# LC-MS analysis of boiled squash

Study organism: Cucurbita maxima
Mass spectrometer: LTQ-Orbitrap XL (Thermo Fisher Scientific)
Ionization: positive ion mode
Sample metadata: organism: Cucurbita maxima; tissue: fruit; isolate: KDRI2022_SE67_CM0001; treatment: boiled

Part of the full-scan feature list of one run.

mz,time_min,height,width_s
818.982,19.32,1.4e5,79
184.097,19.32,6.8e4,8
814.988,19.34,2.8e5,81
816.985,19.34,2.7e5,77
850.371,19.34,2.4e5,6
487.139,19.34,1.8e5,10
455.131,19.34,1.6e5,10
420.186,19.34,1.4e5,8
1018.499,19.34,1.4e5,8
855.326,19.34,1.2e5,6
1025.449,19.34,1.0e5,8
517.100,19.34,9.1e4,8
857.302,19.34,9.0e4,6
524.095,19.34,7.1e4,10
816.386,19.37,2.2e5,8
435.150,19.37,2.1e5,10
398.202,19.37,1.7e5,8
235.185,19.37,1.7e5,62
405.173,19.37,1.3e5,8
821.341,19.37,1.1e5,8
295.102,19.37,1.1e5,6
480.207,19.37,7.4e4,10
219.123,19.37,7.3e4,8
228.065,19.37,6.6e4,11
590.317,19.40,6.1e4,8
562.286,19.42,2.4e5,8
349.128,19.42,1.8e5,8
545.259,19.42,1.6e5,8
552.301,19.42,1.1e5,7
235.173,19.42,9.4e4,18
383.206,19.42,8.3e4,8
521.201,19.42,6.8e4,8
163.075,19.42,6.3e4,8
377.145,19.45,3.6e5,7
261.087,19.45,2.1e5,7
568.296,19.45,1.5e5,8
556.239,19.45,1.1e5,8
209.154,19.48,3.8e5,8
334.140,19.48,3.1e5,9
406.243,19.48,2.9e5,7
434.275,19.48,2.2e5,7
613.270,19.51,4.3e5,7
630.297,19.51,4.2e5,7
289.164,19.51,1.6e5,7
451.217,19.51,1.3e5,7
235.176,19.51,1.0e5,12
658.328,19.51,9.7e4,7
404.155,19.51,7.1e4,9
635.252,19.51,6.8e4,7
562.249,19.54,3.7e5,9
691.317,19.54,2.8e5,7
708.344,19.54,1.2e5,10
333.206,19.54,8.6e4,9
432.186,19.54,6.0e4,7
337.139,19.54,5.9e4,10
199.087,19.57,4.7e5,9
367.211,19.57,4.2e5,9
349.201,19.57,1.6e5,9
402.248,19.57,1.2e5,9
385.222,19.57,6.9e4,9
964.396,19.62,4.3e5,9
530.296,19.62,9.4e4,10
171.149,19.65,5.8e5,37
808.360,19.65,3.1e5,7
391.196,19.65,1.9e5,7
791.333,19.65,1.8e5,7
700.354,19.65,9.6e4,7
436.254,19.65,9.0e4,9
836.391,19.65,6.9e4,7
248.113,19.68,8.5e4,9
486.215,19.71,3.3e5,7
404.228,19.71,1.5e5,15
460.311,19.71,7.9e4,8
340.160,19.71,6.7e4,10
420.186,19.71,6.6e4,13
291.174,19.74,1.9e5,6
428.249,19.74,1.8e5,8
657.312,19.74,6.2e4,8
144.982,19.76,4.2e5,12
692.349,19.76,3.2e5,8
675.322,19.76,2.9e5,8
720.380,19.76,8.1e4,8
1164.526,19.79,1.4e5,8
422.238,19.79,7.0e4,8
800.313,19.79,6.7e4,8
369.191,19.82,5.9e5,9
409.183,19.82,4.6e5,9
995.475,19.82,9.8e4,10
425.157,19.82,6.6e4,10
189.127,19.82,6.5e4,9
460.290,19.82,6.1e4,10
231.113,19.85,2.0e5,9
795.377,19.85,1.3e5,9
790.422,19.85,1.2e5,9
457.165,19.85,1.1e5,9
1003.512,19.85,7.6e4,9
494.121,19.85,5.9e4,9
464.212,19.87,6.2e4,9
536.234,19.91,1.7e5,7
564.265,19.91,7.1e4,9
483.197,19.91,6.2e4,14
380.228,19.94,1.9e5,9
422.165,19.94,1.3e5,9
393.129,19.94,7.8e4,9
454.164,19.94,7.5e4,9
676.354,19.96,1.8e5,7
332.152,20.02,5.9e4,7
907.374,20.05,2.8e5,8
235.175,20.05,1.3e5,15
434.202,20.07,3.9e5,8
359.170,20.07,1.3e5,10
462.233,20.07,1.0e5,8
820.397,20.07,7.8e4,8
330.239,20.07,6.5e4,7
171.149,20.10,5.0e5,17
645.275,20.10,4.5e5,7
690.333,20.10,2.3e5,7
303.159,20.10,1.8e5,7
486.215,20.10,1.3e5,8
667.257,20.10,7.7e4,7
221.081,20.10,7.0e4,5
414.233,20.10,6.4e4,8
356.191,20.13,1.9e5,9
675.322,20.13,1.1e5,9
396.186,20.13,7.5e4,9
384.223,20.13,6.5e4,9
575.233,20.16,6.0e5,10
638.302,20.16,2.8e5,13
413.180,20.16,1.7e5,10
238.201,20.16,1.3e5,32
235.175,20.16,1.2e5,33
615.226,20.16,8.7e4,12
431.191,20.16,7.4e4,7
612.276,20.16,7.2e4,12
169.076,20.19,4.4e5,9
805.313,20.19,4.2e5,8
231.113,20.19,1.3e5,9
643.260,20.19,8.8e4,8
850.370,20.22,2.7e5,7
632.274,20.22,1.3e5,10
827.294,20.22,6.3e4,7
275.215,20.24,1.8e5,32
308.269,20.24,1.0e5,35
125.986,20.24,6.1e4,45
141.139,20.24,5.8e4,34
495.197,20.27,1.1e5,8
742.364,20.27,9.4e4,8
333.191,20.27,7.3e4,8
504.338,20.30,8.2e4,8
568.296,20.32,4.3e5,8
596.328,20.32,9.3e4,8
417.187,20.32,8.7e4,8
345.144,20.32,7.3e4,8
389.155,20.35,3.9e5,8
359.170,20.35,2.3e5,7
404.228,20.35,1.4e5,8
166.086,20.35,1.3e5,10
209.153,20.35,9.6e4,8
490.171,20.38,2.4e5,8
144.982,20.41,4.9e5,22
676.354,20.41,2.8e5,8
387.201,20.41,2.2e5,10
704.385,20.41,5.9e4,8
426.233,20.41,5.8e4,12
351.216,20.43,3.3e5,8
659.327,20.43,1.5e5,8
398.202,20.43,1.2e5,12
641.317,20.43,9.5e4,7
333.206,20.43,8.7e4,8
167.034,20.46,9.4e4,8
404.191,20.46,9.0e4,8
149.023,20.46,8.1e4,10
354.145,20.46,6.9e4,8
238.071,20.49,1.1e5,10
462.179,20.49,7.2e4,8
432.222,20.49,6.5e4,8
295.102,20.52,1.5e5,8
1007.507,20.52,7.4e4,8
438.169,20.52,7.3e4,8
263.149,20.52,7.1e4,8
433.147,20.52,6.1e4,8
417.173,20.55,2.5e5,8
681.277,20.55,1.7e5,8
248.113,20.55,8.0e4,8
419.149,20.55,7.4e4,8
349.139,20.55,7.0e4,8
321.148,20.57,1.8e5,8
366.206,20.57,1.6e5,8
171.149,20.63,6.0e5,124
469.181,20.66,3.5e5,9
486.208,20.66,2.2e5,9
653.282,20.66,1.4e5,10
514.239,20.66,9.4e4,9
690.297,20.69,6.4e4,8
379.139,20.69,5.8e4,8
786.282,20.72,1.4e5,8
595.166,20.72,1.1e5,8
763.205,20.72,7.9e4,8
235.175,20.74,1.3e5,27
614.074,20.74,6.2e4,7
